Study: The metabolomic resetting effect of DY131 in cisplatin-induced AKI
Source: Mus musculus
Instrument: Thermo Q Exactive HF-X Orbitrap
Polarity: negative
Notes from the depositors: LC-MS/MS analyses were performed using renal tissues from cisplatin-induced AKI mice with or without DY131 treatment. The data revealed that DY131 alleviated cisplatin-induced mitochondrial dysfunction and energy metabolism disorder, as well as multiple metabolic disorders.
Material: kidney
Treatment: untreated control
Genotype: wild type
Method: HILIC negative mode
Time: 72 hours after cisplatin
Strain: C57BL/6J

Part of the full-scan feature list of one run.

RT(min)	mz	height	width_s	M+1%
8.77	334.879	2.4e4	24	-
8.77	182.996	2.1e4	38	-
8.77	264.942	1.4e4	17	-
8.78	270.938	5.1e4	50	-
8.78	240.870	1.2e4	9	-
8.80	210.972	5.6e4	51	-
8.80	312.855	3.2e4	10	-
8.80	290.946	2.0e4	73	-
8.80	186.113	1.6e4	7	-
8.82	131.081	1.0e5	5	-
8.82	330.996	5.2e4	44	-
8.82	271.081	1.4e4	6	-
8.83	287.953	7.5e4	53	-
8.83	269.942	1.7e4	32	-
8.85	145.049	3.2e4	28	-
8.86	239.016	3.3e4	53	-
8.86	108.044	1.7e4	14	-
8.88	228.920	1.6e5	32	-
8.88	314.879	4.7e4	41	-
8.88	171.909	1.4e4	17	-
8.89	348.902	2.1e4	10	-
8.89	296.869	1.9e4	39	-
8.89	365.930	1.1e4	14	-
8.91	159.065	3.1e4	74	-
8.91	352.849	1.4e4	13	-
8.93	336.887	2.6e4	50	-
8.93	253.217	1.4e4	12	-
8.93	164.070	1.3e4	8	-
8.94	170.081	1.4e4	6	-
8.94	76.969	1.0e4	6	-
8.96	282.975	2.0e4	11	-
8.96	235.953	1.8e4	10	-
8.96	225.149	1.7e4	8	-
8.96	356.861	1.7e4	31	-
8.97	276.895	2.1e4	46	-
9.01	186.112	1.3e4	6	-
9.02	169.086	1.5e4	15	-
9.05	289.949	3.6e4	55	-
9.05	146.045	3.6e4	13	-
9.05	128.900	2.0e4	7	-
9.12	366.926	5.7e4	36	-
9.15	309.856	3.0e4	50	-
9.15	352.849	2.0e4	16	-
9.16	173.081	3.2e4	51	-
9.18	348.902	1.6e4	9	-
9.20	98.955	4.8e4	18	-
9.20	186.112	1.5e4	28	-
9.20	269.212	1.4e4	7	-
9.21	198.982	4.9e4	73	-
9.21	84.950	4.1e4	9	-
9.21	310.855	3.5e4	35	-
9.21	308.855	2.1e4	12	-
9.21	202.025	2.0e4	41	-
9.21	172.097	1.7e4	16	-
9.21	347.039	1.0e4	15	-
9.23	246.950	3.6e4	74	-
9.23	306.856	2.9e4	46	-
9.23	294.880	1.8e4	31	-
9.23	167.982	1.3e4	9	-
9.24	168.102	2.9e4	99	-
9.24	108.044	1.8e4	111	-
9.24	184.060	9.5e3	9	-
9.26	311.856	1.9e4	32	-
9.28	192.022	5.7e4	51	-
9.28	142.050	4.9e4	186	-
9.28	128.900	2.6e4	8	-
9.28	138.969	2.4e4	8	-
9.29	112.039	8.7e4	55	-
9.29	258.949	2.2e4	46	-
9.32	145.049	4.0e4	39	-
9.32	253.923	2.7e4	37	-
9.32	169.086	1.5e4	20	-
9.32	253.217	1.4e4	17	-
9.34	168.980	1.2e4	15	-
9.36	330.996	3.4e4	9	-
9.36	328.185	1.4e4	8	-
9.37	256.961	1.9e4	6	-
9.39	82.953	1.2e5	97	-
9.40	249.152	1.3e4	27	-
9.42	252.924	2.2e5	63	-
9.42	199.133	2.0e4	45	-
9.42	153.029	1.6e4	10	-
9.42	372.857	1.1e4	7	-
9.44	177.039	3.0e4	64	-
9.44	181.946	1.3e4	9	-
9.45	182.996	1.4e4	9	-
9.48	100.003	3.9e4	137	-
9.48	102.018	3.3e4	95	-
9.50	205.034	2.0e4	68	-
9.50	197.894	1.3e4	12	-
9.50	237.871	1.1e4	7	-
9.52	190.017	3.6e4	85	-
9.52	298.156	2.1e4	69	-
9.52	283.130	1.5e4	28	-
9.52	248.983	1.0e4	9	-
9.52	308.187	9.9e3	6	-
9.53	312.890	6.4e4	64	-
9.55	125.034	3.1e4	135	-
9.56	372.970	1.9e4	49	-
9.58	314.857	1.8e4	8	-
